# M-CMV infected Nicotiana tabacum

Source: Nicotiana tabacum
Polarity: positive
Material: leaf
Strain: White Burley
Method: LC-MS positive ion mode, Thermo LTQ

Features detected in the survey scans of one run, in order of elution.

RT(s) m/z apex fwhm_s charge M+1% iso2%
203 473.5 1.3e5 2 1 31 10
203 321.2 8.8e4 2 1 19 -
206 298.1 6.6e4 2 1 21 -
207 151.1 8.8e5 2 1 16 3
207 150.2 9.7e4 2 - - -
208 197.1 7.3e4 2 - - -
211 304.1 9.4e4 49 - - -
211 389.3 7.0e5 2 - - -
211 390.4 3.8e5 2 1 36 9
211 569.6 6.6e4 2 1 28 -
213 218.3 9.4e5 2 1 14 -
216 447.1 6.6e4 2 - - -
216 198.0 1.7e7 2 - - -
216 181.2 5.7e6 2 - - -
216 199.1 4.7e6 2 1 14 2
216 203.1 3.7e6 2 - - -
216 182.1 1.7e6 2 1 13 2
216 204.1 9.4e5 2 1 21 -
216 383.1 5.6e5 2 - - -
216 384.1 2.6e5 2 1 37 -
216 377.9 2.3e5 2 - - -
216 136.1 1.3e5 4 1 15 12
216 378.9 1.2e5 2 - - -
216 382.3 1.0e5 2 - - -
216 377.2 9.0e4 3 - - -
216 234.9 6.5e4 2 - - -
216 180.2 1.5e6 2 - - -
216 135.1 5.0e5 4 - - -
216 179.2 2.0e5 2 - - -
216 151.1 1.9e5 5 - - -
216 446.1 8.8e4 3 - - -
216 233.1 8.6e4 2 - - -
217 197.2 1.8e6 2 - - -
217 262.4 4.7e5 2 1 16 2
217 202.2 2.4e5 2 - - -
217 445.2 6.4e4 2 - - -
217 196.4 3.5e5 2 - - -
217 134.1 6.4e4 4 - - -
218 174.3 6.8e4 2 1 21 -
218 95.6 1.2e5 5 - - -
220 322.3 7.8e4 2 1 27 14
221 519.2 8.7e4 2 1 25 -
223 96.0 2.7e5 13 - - -
225 371.0 2.2e5 2 1 22 5
225 522.5 2.4e5 2 - - -
225 523.5 2.0e5 2 1 39 14
225 393.4 1.5e5 2 1 22 -
229 316.0 1.3e5 2 1 16 8
229 321.3 8.7e4 2 1 19 -
230 151.1 2.5e5 2 - - -
230 150.1 7.2e5 2 - - -
230 181.9 1.1e5 3 - - -
230 167.0 8.1e4 2 - - -
230 149.2 7.6e4 3 - - -
231 180.1 2.6e5 3 - - -
232 254.1 1.3e5 2 1 16 12
235 457.2 1.2e5 2 1 27 10
235 395.4 8.3e4 2 1 25 -
235 373.2 7.7e4 2 1 30 -
235 194.2 2.0e5 2 - - -
236 228.0 7.4e4 2 1 18 -
238 206.2 1.7e5 2 1 17 16
238 211.2 6.9e4 2 - - -
240 301.2 2.0e5 2 - - -
240 324.3 1.7e5 2 - - -
240 300.3 1.1e5 2 - - -
240 302.2 1.0e5 2 - - -
240 325.3 9.4e4 3 1 32 12
240 626.2 7.5e4 3 1 52 26
240 625.2 7.0e4 2 - - -
240 319.2 7.7e4 3 - - -
241 190.1 3.8e5 3 1 14 -
241 172.2 3.4e5 3 - - -
241 222.0 2.3e5 3 1 15 -
241 173.1 2.1e5 3 1 15 -
241 195.2 1.3e5 4 - - -
241 227.2 2.4e5 3 1 14 -
241 204.1 1.4e5 3 - - -
247 821.2 1.4e5 2 1 49 -
250 278.3 9.4e6 2 1 21 2
250 96.1 3.7e5 6 - - -
250 591.2 1.6e5 2 1 57 -
250 593.2 7.9e4 2 1 27 6
251 294.0 1.1e5 2 1 19 -
252 348.2 9.8e4 2 1 26 -
253 342.2 2.0e5 2 1 19 -
253 407.3 8.2e4 2 1 23 6
254 212.1 1.4e6 2 - - -
254 213.1 3.8e5 2 1 12 -
254 195.1 2.2e5 2 - - -
254 195.9 9.8e4 40 - - -
254 217.1 7.4e4 2 - - -
256 96.7 1.3e6 145 - - -
256 95.4 6.7e4 3 - - -
257 450.3 7.8e5 2 1 23 5
257 246.3 7.7e5 2 1 18 2
257 455.4 5.6e5 2 1 22 5
257 105.9 6.6e4 52 - - -
259 290.4 2.8e5 2 1 20 4
259 318.1 1.8e5 2 1 20 4
259 323.3 7.9e4 2 1 22 -
261 359.3 1.0e5 2 - - -
261 202.2 6.9e4 2 - - -
262 357.3 6.8e4 2 1 32 -
262 372.1 6.5e4 2 1 22 -
267 807.4 8.0e4 2 1 40 16
271 347.3 6.9e4 2 1 37 -
273 403.4 1.3e5 3 1 28 9
273 374.2 6.8e4 3 1 25 -
274 470.3 1.9e6 2 1 26 6
274 475.3 6.6e5 2 1 24 7
274 453.4 7.8e4 2 1 30 13
275 394.3 2.5e5 2 1 28 6
275 399.3 1.3e5 2 1 21 8
276 293.3 1.1e5 2 1 22 -
276 288.1 1.0e5 2 1 24 21
276 805.4 8.6e4 2 1 45 -
277 227.1 1.9e6 2 1 16 2
277 232.2 1.1e5 2 1 20 -
277 226.1 6.7e6 2 - - -
277 209.2 1.0e6 2 - - -
277 208.2 6.5e5 2 - - -
277 231.2 3.8e5 2 - - -
277 210.2 3.0e5 2 1 13 -
277 207.3 1.0e5 2 - - -
277 433.3 7.5e4 2 - - -
278 225.2 7.3e5 2 - - -
279 490.2 5.9e5 2 1 28 4
279 495.3 1.4e5 2 1 29 -
279 390.2 1.3e5 2 - - -
279 389.2 8.1e4 3 - - -
279 388.2 7.2e4 2 - - -
279 391.2 6.6e4 3 1 25 -
279 93.0 7.6e4 96 - - -
280 502.1 1.0e5 2 1 33 7
280 315.3 1.5e5 2 1 32 9
280 331.1 3.7e5 2 - - -
280 314.2 2.6e5 2 - - -
280 332.0 1.6e5 2 1 33 10
280 336.3 1.3e5 2 - - -
280 268.3 9.6e4 2 - - -
280 313.5 7.8e4 2 - - -
280 337.3 6.8e4 2 1 34 -
280 426.3 6.7e4 2 1 23 -
284 96.0 2.6e5 4 - - -
285 502.1 1.3e5 2 1 24 -
285 507.5 1.1e5 2 1 29 9
286 805.5 2.6e5 2 1 46 14
286 216.0 2.4e5 2 1 19 -
286 199.1 1.5e5 2 - - -
286 221.2 6.5e4 2 1 23 -
286 827.5 7.3e4 2 1 54 14
287 274.4 2.8e6 2 1 18 2
287 318.4 1.3e6 2 1 19 3
287 362.5 2.6e5 2 1 25 5
287 95.6 1.3e5 10 - - -
288 288.4 2.5e5 2 1 22 -
290 346.2 6.4e6 2 1 16 3
290 351.3 1.4e6 2 1 19 4
290 679.1 1.1e6 2 1 36 8
290 230.3 4.3e5 2 1 10 -
290 674.0 3.5e5 2 1 20 -
290 213.1 3.0e5 2 1 21 6
290 293.2 2.9e5 2 1 20 -
290 311.2 2.1e5 2 1 20 -
290 701.4 1.9e5 2 1 29 12
290 678.3 1.9e5 2 - - -
290 227.2 1.4e5 2 - - -
290 656.9 7.9e4 2 1 20 -
290 710.3 7.0e4 1 1 45 -
290 158.2 1.5e5 2 - - -
290 673.5 1.2e5 2 - - -
290 231.3 6.8e4 2 - - -
291 240.2 9.0e4 2 1 18 -
291 288.4 1.3e6 2 1 18 9
291 186.3 1.1e6 2 1 15 2
291 244.2 4.2e5 2 1 25 3
291 266.3 1.2e5 2 1 26 -
293 228.2 2.8e5 2 1 18 -
293 282.3 1.9e5 2 1 17 8
294 96.1 3.7e5 7 - - -
294 244.3 1.9e5 2 - - -
295 288.4 3.0e6 2 1 19 2
295 345.4 1.7e5 2 - - -
295 287.3 1.4e5 2 - - -
295 286.5 6.8e4 2 - - -
296 244.4 2.8e5 2 1 20 -
297 393.4 3.0e5 2 1 25 8
297 304.3 9.9e4 9 - - -
297 388.2 8.6e4 3 1 28 8
297 291.4 9.3e4 2 1 20 -
297 348.2 3.0e6 2 1 18 3
297 353.4 8.8e5 2 1 20 5
297 683.0 5.2e5 2 1 33 7
297 404.1 3.8e5 2 1 26 5
297 213.2 1.7e5 2 1 15 -
297 227.2 1.1e5 2 - - -
297 295.3 1.1e5 2 1 18 -
297 705.3 1.1e5 2 1 38 -
297 313.2 1.0e5 2 - - -
297 409.4 6.5e4 2 1 21 20
298 225.3 1.6e5 2 1 17 -
298 371.3 1.0e5 2 - - -
298 346.4 5.8e5 1 - - -
298 390.5 9.1e4 1 - - -
299 302.4 1.3e6 2 1 24 -
299 258.4 9.5e4 1 1 17 -
299 309.3 7.1e4 2 - - -
300 183.1 6.9e4 2 - - -
301 345.4 8.0e4 3 - - -
301 316.5 2.9e6 2 1 21 7
302 272.4 1.7e5 3 1 20 -
302 356.2 2.2e5 3 - - -
302 361.4 2.1e5 3 1 26 8
303 284.4 2.2e5 1 1 27 24
303 311.2 1.7e5 2 - - -
303 330.5 5.9e5 2 1 25 8
303 360.2 4.2e5 2 - - -
303 365.4 1.9e5 2 1 25 -
303 374.6 1.8e5 2 1 35 -
303 329.4 1.1e5 3 - - -
303 95.5 9.1e4 6 - - -
303 483.3 9.0e4 2 1 29 11
303 478.3 8.8e4 2 1 24 -
303 335.4 8.2e4 2 1 19 -
303 313.2 6.4e4 2 - - -
304 328.3 2.9e5 2 - - -
304 333.4 1.1e5 3 1 31 -
305 631.4 2.5e5 2 1 28 9
305 626.3 2.0e5 2 1 26 9
305 275.3 6.9e4 2 1 22 -
305 344.4 2.1e5 2 - - -
305 349.4 9.2e4 2 - - -
306 343.4 9.1e4 2 - - -
306 381.4 6.9e4 2 1 23 -
307 367.4 1.1e5 3 1 23 -
307 358.6 8.6e4 2 - - -
307 332.2 4.1e5 1 1 26 -
307 337.3 2.7e5 1 - - -
307 362.2 1.5e5 3 1 26 -
308 440.6 8.0e4 2 - - -
308 441.6 7.0e4 2 1 26 -
308 432.2 2.3e6 2 1 26 4
308 437.4 4.8e5 2 1 26 5
308 95.9 2.0e5 7 - - -
308 851.1 1.4e5 1 1 11 14
308 846.0 1.2e5 2 - - -
308 294.3 7.5e4 2 - - -
308 330.3 1.4e5 2 1 35 -
308 248.2 1.3e5 2 - - -
308 751.9 9.3e4 2 1 55 20
308 372.5 8.5e4 2 1 27 -
308 757.1 7.6e4 2 - - -
309 343.4 1.9e5 2 1 27 -
309 303.4 1.9e5 2 - - -
309 338.1 1.5e5 2 1 27 -
310 645.4 7.5e5 2 1 29 8
310 640.2 7.2e5 2 1 26 7
311 328.2 2.0e5 2 1 32 -
311 333.4 1.3e5 2 1 21 -
311 345.4 1.9e5 2 - - -
311 287.3 1.2e5 2 1 32 -
311 773.8 1.2e5 17 1 56 -
311 305.3 1.1e5 2 1 26 -
312 468.6 1.1e5 2 - - -
312 294.3 6.5e4 2 - - -
313 591.6 3.3e5 2 1 20 15
313 687.5 1.9e5 2 1 31 9
313 592.5 1.6e5 3 1 30 -
313 244.1 9.7e4 2 1 25 -
313 370.1 8.4e4 3 - - -
313 768.4 1.4e5 13 - - -
313 659.5 5.9e5 2 1 33 -
314 654.2 5.2e5 2 1 32 9
314 374.1 6.8e4 2 - - -
314 379.3 6.4e4 2 1 27 -
315 324.5 8.0e6 2 1 23 3
315 323.5 1.4e6 2 - - -
315 346.4 1.1e6 2 1 28 4
315 669.4 2.8e5 2 1 39 -
315 345.5 2.0e5 3 - - -
315 648.4 2.0e5 2 1 27 5
315 377.9 1.4e5 1 - - -
315 322.5 1.2e5 2 - - -
315 668.4 1.1e5 2 - - -
315 377.3 1.0e5 2 - - -
315 661.4 9.8e4 3 1 48 -
315 330.3 9.1e4 2 - - -
315 296.2 1.5e5 2 1 23 -
315 769.4 6.8e4 12 - - -
316 607.5 2.3e5 3 1 36 10
316 235.2 9.1e4 2 - - -
316 340.3 4.7e5 2 1 22 4
316 701.6 9.6e4 2 1 43 14
316 289.3 7.4e4 2 - - -
316 696.4 7.0e4 3 - - -
317 249.3 9.4e4 1 1 18 -
317 338.5 8.7e5 4 1 31 -
317 675.4 2.5e5 3 1 33 13
318 360.4 5.0e5 2 1 21 -
318 526.8 4.9e5 1 1 36 -
318 365.3 1.8e5 2 1 28 13
318 697.3 1.3e5 3 1 54 -
318 359.7 8.9e4 3 - - -
319 255.4 4.0e5 1 1 19 3
319 277.3 1.4e5 2 - - -
319 317.3 6.8e4 2 - - -
319 279.1 4.4e6 2 1 17 2
319 301.3 8.7e5 3 1 15 -
319 579.1 7.7e5 2 1 29 5
319 573.3 1.9e5 2 1 50 5
319 578.3 1.8e5 2 - - -
319 509.5 1.3e5 2 1 22 -
319 296.0 1.1e5 2 1 32 -
319 504.2 1.0e5 1 1 25 -
320 293.2 1.6e5 2 - - -
321 271.3 1.6e5 2 1 28 -
321 289.3 1.3e5 2 - - -
321 329.4 8.7e4 2 - - -
321 554.8 7.5e5 2 1 39 -
322 399.4 1.1e5 2 - - -
323 404.2 2.5e5 2 1 26 4
323 409.4 1.4e5 3 1 24 8
323 965.9 1.3e5 6 1 54 -
323 287.3 8.6e4 2 - - -
323 322.3 6.7e4 2 - - -
324 699.6 5.2e5 2 1 41 -
324 694.3 2.2e5 2 1 32 -
324 310.3 6.8e4 2 - - -
324 582.8 3.4e5 2 1 43 -
324 295.3 2.5e5 2 1 19 -
324 317.4 6.9e4 2 1 26 -
324 526.8 1.5e5 1 1 34 8
325 329.4 8.9e5 2 1 25 4
325 635.2 3.4e5 1 1 39 -
325 559.6 1.5e5 2 - - -
325 397.2 7.4e4 2 1 18 -
325 289.3 2.3e6 2 1 27 5
325 324.1 9.3e5 2 1 19 3
325 271.3 9.2e5 2 1 22 9
325 306.1 5.3e5 2 1 18 4
325 323.5 2.9e5 3 - - -
325 303.4 1.7e5 3 - - -
325 632.5 7.8e4 5 1 61 -
326 304.2 7.7e5 2 1 19 -
326 86.8 2.7e5 23 - - -
326 96.0 1.7e5 5 - - -
326 309.3 1.1e5 2 - - -
326 287.1 8.4e4 3 - - -
326 518.5 8.0e4 5 - - -
327 932.5 6.9e5 4 1 54 16
327 537.6 1.1e5 3 1 34 -
327 532.3 1.0e5 2 1 27 8
327 937.8 2.1e6 4 1 53 16
327 931.8 1.5e5 5 - - -
329 316.2 1.0e5 4 - - -
329 299.3 7.8e4 2 - - -
329 289.3 1.1e6 2 1 24 3
329 329.4 4.1e5 2 1 21 4
329 271.3 3.8e5 2 1 26 -
329 306.2 3.2e5 2 1 25 -
329 635.2 2.1e5 1 1 49 -
329 305.4 7.9e4 2 - - -
329 559.5 6.6e4 1 - - -
330 615.7 1.2e5 3 1 50 15
330 794.5 1.0e6 4 1 55 14
330 793.8 1.8e5 5 - - -
330 554.8 1.7e5 2 1 49 12
331 799.8 1.5e6 4 1 51 17
331 520.6 1.4e5 2 1 31 -
331 654.3 4.5e5 2 1 29 7
331 637.5 2.3e5 2 1 43 10
331 905.9 1.0e5 4 1 58 -
332 379.3 2.0e5 2 1 26 5
332 905.8 9.1e4 5 1 64 -
332 289.3 1.7e5 2 - - -
332 271.4 1.3e5 2 - - -
332 329.4 1.1e5 2 1 23 -
332 324.3 1.0e5 2 1 28 18
332 423.3 7.1e4 2 1 31 -
333 758.7 4.3e5 5 1 42 10
333 520.6 1.1e5 2 1 38 -
333 764.4 2.4e6 3 1 51 13
333 763.9 6.6e5 3 - - -
333 585.7 3.4e5 2 1 35 8
334 769.8 1.8e6 4 1 50 14
335 320.2 5.2e5 2 1 20 4
335 325.5 4.4e5 2 1 23 -
335 780.7 6.7e4 4 - - -
336 963.8 1.6e5 3 1 54 18
336 332.2 1.2e5 2 1 29 -
337 885.7 1.5e5 6 1 64 -
337 759.3 7.1e4 1 - - -
337 699.7 1.5e5 5 - - -
337 907.7 9.0e4 4 1 76 -
337 758.1 6.7e4 3 - - -
337 721.8 6.4e4 4 1 48 24
338 496.5 4.5e5 2 1 30 8
338 518.6 2.6e5 2 1 30 7
338 377.5 6.5e4 2 1 28 23
